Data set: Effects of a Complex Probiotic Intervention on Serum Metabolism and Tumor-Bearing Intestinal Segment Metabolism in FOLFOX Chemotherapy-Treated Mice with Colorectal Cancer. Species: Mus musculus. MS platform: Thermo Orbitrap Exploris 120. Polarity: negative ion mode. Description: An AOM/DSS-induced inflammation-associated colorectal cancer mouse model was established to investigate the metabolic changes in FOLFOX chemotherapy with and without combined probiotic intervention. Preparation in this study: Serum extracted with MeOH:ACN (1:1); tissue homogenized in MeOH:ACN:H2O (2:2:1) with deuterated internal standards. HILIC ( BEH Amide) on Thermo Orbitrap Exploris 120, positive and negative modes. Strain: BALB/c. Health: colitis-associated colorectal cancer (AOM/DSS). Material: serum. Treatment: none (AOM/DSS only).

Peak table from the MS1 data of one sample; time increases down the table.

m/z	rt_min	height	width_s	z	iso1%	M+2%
731.330	1.56	1.4e5	27	-	-	-
1169.771	1.56	1.4e5	11	-	-	-
729.001	1.56	1.4e5	25	-	-	-
867.610	1.56	1.4e5	10	-	-	-
1013.008	1.56	1.2e5	8	-	-	-
248.978	1.56	8.1e4	7	-	-	-
944.508	1.57	7.6e5	29	2	104	-
945.255	1.57	2.8e5	29	-	-	-
918.006	1.57	2.5e5	29	1	77	-
730.998	1.57	2.4e5	29	-	-	-
930.758	1.57	2.2e5	29	-	-	-
926.341	1.57	2.2e5	30	-	-	-
1171.267	1.57	2.0e5	11	-	-	-
1143.767	1.57	1.8e5	21	-	-	-
891.504	1.57	1.7e5	27	-	-	-
933.753	1.57	1.4e5	27	-	-	-
948.501	1.57	1.3e5	27	-	-	-
771.249	1.57	1.2e5	8	-	-	-
899.553	1.57	1.0e5	7	-	-	-
164.057	1.57	8.7e4	3	-	-	-
931.756	1.58	2.7e5	9	-	-	-
1105.514	1.58	2.2e5	9	-	-	-
678.328	1.58	1.6e5	28	-	-	-
915.511	1.58	1.4e5	19	-	-	-
868.613	1.58	1.3e5	8	-	-	-
839.664	1.58	1.2e5	11	-	-	-
928.760	1.58	1.2e5	14	-	-	-
942.012	1.59	4.0e5	29	2	98	-
836.505	1.59	3.7e5	29	2	141	-
1078.512	1.59	2.8e5	18	-	-	-
925.675	1.59	1.9e5	29	-	-	-
1160.014	1.59	1.5e5	29	-	-	-
1037.008	1.59	1.4e5	27	-	-	-
329.151	1.59	1.4e5	21	-	-	-
1157.017	1.59	1.4e5	10	-	-	-
906.253	1.59	1.3e5	24	-	-	-
1133.013	1.59	1.3e5	3	-	-	-
1107.512	1.59	1.2e5	8	-	-	-
902.758	1.59	1.2e5	9	2	133	-
767.331	1.59	1.1e5	4	-	-	-
1063.268	1.59	9.8e4	5	-	-	-
587.327	1.59	9.2e4	5	-	-	-
1034.343	1.60	2.8e5	29	-	-	-
918.506	1.60	2.7e5	27	-	-	-
731.997	1.60	2.6e5	29	-	-	-
305.053	1.60	2.2e5	5	-	-	-
1172.765	1.60	1.9e5	19	-	-	-
852.650	1.60	1.4e5	8	-	-	-
1143.269	1.60	1.1e5	15	-	-	-
931.507	1.60	1.1e5	11	-	-	-
947.751	1.60	1.1e5	5	-	-	-
1049.515	1.60	1.0e5	9	-	-	-
1090.266	1.60	9.8e4	3	-	-	-
1016.010	1.61	5.3e5	30	-	-	-
917.507	1.61	2.6e5	24	-	-	-
1077.015	1.61	2.1e5	24	-	-	-
892.004	1.61	1.9e5	22	-	-	-
942.759	1.61	1.7e5	29	-	-	-
1064.762	1.61	1.6e5	26	2	112	-
979.675	1.61	1.6e5	29	-	-	-
861.659	1.61	1.5e5	15	-	-	-
1076.017	1.61	1.4e5	29	-	-	-
677.663	1.61	1.3e5	5	-	-	-
692.001	1.61	1.1e5	5	-	-	-
294.178	1.61	1.0e5	6	-	-	-
922.577	1.61	1.0e5	5	-	-	-
827.582	1.61	9.7e4	5	-	-	-
731.498	1.62	1.8e5	29	-	-	-
1080.010	1.62	1.8e5	26	2	107	-
1158.017	1.62	1.7e5	20	-	-	-
1092.265	1.62	1.7e5	17	-	-	-
904.756	1.62	1.6e5	29	2	119	-
697.993	1.62	1.2e5	7	-	-	-
1184.020	1.62	1.1e5	23	-	-	-
804.665	1.62	1.0e5	9	-	-	-
606.992	1.62	1.0e5	3	-	-	-
94.183	1.64	4.4e5	7	-	-	-
931.257	1.64	3.1e5	27	-	-	-
1033.678	1.64	3.0e5	29	-	-	-
948.002	1.64	2.6e5	29	-	-	-
797.649	1.64	2.4e5	15	1	69	-
1012.260	1.64	2.1e5	23	-	-	-
1185.018	1.64	1.5e5	28	-	-	-
795.637	1.64	1.1e5	4	-	-	-
919.558	1.64	9.9e4	4	-	-	-
1171.517	1.64	9.4e4	5	-	-	-
94.405	1.64	9.3e4	4	-	-	-
1015.345	1.65	5.1e5	29	-	-	-
945.754	1.65	2.7e5	29	2	83	-
1173.265	1.65	1.8e5	21	-	-	-
835.507	1.65	1.7e5	29	-	-	-
1090.767	1.65	1.3e5	3	-	-	-
932.004	1.65	1.1e5	24	-	-	-
208.933	1.65	8.0e4	6	-	-	-
739.551	1.66	9.3e5	6	1	42	-
1012.013	1.66	2.0e5	29	-	-	-
319.239	1.66	1.6e5	22	-	-	-
1019.005	1.66	1.2e5	9	3	163	-
1078.261	1.66	9.5e4	5	-	-	-
1160.513	1.66	8.6e4	5	-	-	-
1145.765	1.67	1.6e5	29	1	81	-
837.257	1.67	1.5e5	12	-	-	-
1186.017	1.67	1.3e5	23	2	98	-
106.922	1.67	1.1e5	29	-	-	-
222.025	1.68	9.3e5	3	-	-	-
317.224	1.68	2.6e5	23	-	-	-
315.208	1.68	2.4e5	25	-	-	-
932.755	1.68	2.2e5	27	-	-	-
172.097	1.69	1.2e6	2	-	-	-
117.055	1.69	8.8e5	3	-	-	-
202.107	1.69	8.8e5	3	-	-	-
1079.012	1.69	2.7e5	29	-	-	-
443.255	1.70	1.8e6	3	1	24	28
221.029	1.70	1.6e6	3	-	-	-
128.035	1.70	1.5e6	17	-	-	-
514.282	1.70	1.4e6	3	-	-	-
81.948	1.70	8.6e5	2	-	-	-
70.946	1.70	6.7e5	23	-	-	-
71.013	1.70	5.8e5	8	-	-	-
72.943	1.70	5.0e5	30	-	-	-
137.986	1.70	4.4e5	5	-	-	-
186.076	1.70	4.0e5	3	-	-	-
149.045	1.70	3.8e5	14	-	-	-
1053.675	1.70	1.9e5	9	3	251	-
74.024	1.71	1.5e6	3	-	-	-
110.898	1.71	1.5e6	3	-	-	-
230.039	1.71	1.3e6	3	-	-	-
655.422	1.71	1.2e6	3	-	-	-
789.565	1.71	1.1e6	3	-	-	-
215.032	1.71	9.3e5	8	-	-	-
823.623	1.71	8.6e5	3	1	44	-
191.019	1.71	8.2e5	14	-	-	-
303.011	1.71	7.4e5	3	-	-	-
792.529	1.71	7.4e5	4	-	-	-
807.612	1.71	7.0e5	3	1	48	-
136.891	1.71	6.9e5	14	-	-	-
777.564	1.71	6.5e5	4	-	-	-
144.045	1.71	6.1e5	3	-	-	-
287.089	1.71	6.0e5	3	-	-	-
921.574	1.71	5.2e5	3	-	-	-
157.061	1.71	4.9e5	5	-	-	-
831.612	1.71	4.9e5	2	1	45	-
815.581	1.71	4.7e5	3	-	-	-
163.839	1.71	4.0e5	3	-	-	-
217.029	1.71	3.6e5	9	-	-	-
119.034	1.71	3.5e5	7	-	-	-
146.866	1.71	3.1e5	3	-	-	-
99.045	1.71	3.0e5	3	-	-	-
94.294	1.71	2.8e5	3	-	-	-
197.021	1.71	2.8e5	28	-	-	-
116.035	1.71	2.8e5	23	-	-	-
614.394	1.71	2.8e5	3	-	-	-
365.268	1.71	2.6e5	4	-	-	-
816.529	1.71	2.5e5	5	-	-	-
105.019	1.71	2.5e5	17	-	-	-
93.959	1.71	2.5e5	9	-	-	-
147.065	1.71	2.4e5	6	-	-	-
135.894	1.71	2.2e5	10	-	-	-
193.038	1.71	2.2e5	3	-	-	-
779.579	1.72	1.5e6	4	1	42	44
283.190	1.72	1.3e6	3	-	-	-
761.536	1.72	1.2e6	3	-	-	-
883.615	1.72	1.0e6	5	1	34	-
790.568	1.72	1.0e6	4	-	-	-
617.269	1.72	1.0e6	9	-	-	-
395.098	1.72	9.4e5	3	-	-	-
311.221	1.72	8.5e5	5	-	-	-
874.662	1.72	8.0e5	5	1	47	-
839.495	1.72	7.9e5	4	1	40	58
296.098	1.72	6.9e5	3	-	-	-
332.075	1.72	6.6e5	3	-	-	-
119.946	1.72	6.5e5	5	-	-	-
905.597	1.72	5.7e5	3	1	52	65
805.598	1.72	5.6e5	4	1	67	-
778.570	1.72	5.4e5	5	-	-	-
749.533	1.72	5.3e5	5	-	-	-
165.018	1.72	5.0e5	4	-	-	-
231.026	1.72	4.8e5	4	-	-	-
122.975	1.72	4.8e5	11	-	-	-
84.839	1.72	3.2e5	3	-	-	-
85.174	1.72	3.0e5	4	-	-	-
847.434	1.72	2.7e5	3	-	-	-
538.292	1.72	2.5e5	5	-	-	-
855.500	1.72	2.4e5	4	-	-	-
276.074	1.72	2.3e5	3	-	-	-
903.586	1.72	2.1e5	3	-	-	-
872.644	1.72	2.0e5	5	-	-	-
391.068	1.72	2.0e5	5	-	-	-
145.050	1.72	1.8e5	15	-	-	-
803.582	1.72	1.3e5	3	-	-	-
871.686	1.73	1.7e6	7	1	55	-
285.206	1.73	1.3e6	5	-	-	-
163.060	1.73	1.3e6	4	-	-	-
82.170	1.73	1.3e6	6	-	-	-
823.521	1.73	9.2e5	5	1	45	65
373.149	1.73	8.9e5	3	-	-	-
227.043	1.73	7.5e5	6	-	-	-
793.477	1.73	6.0e5	5	1	32	-
279.134	1.73	5.6e5	3	-	-	-
871.422	1.73	5.4e5	4	-	-	-
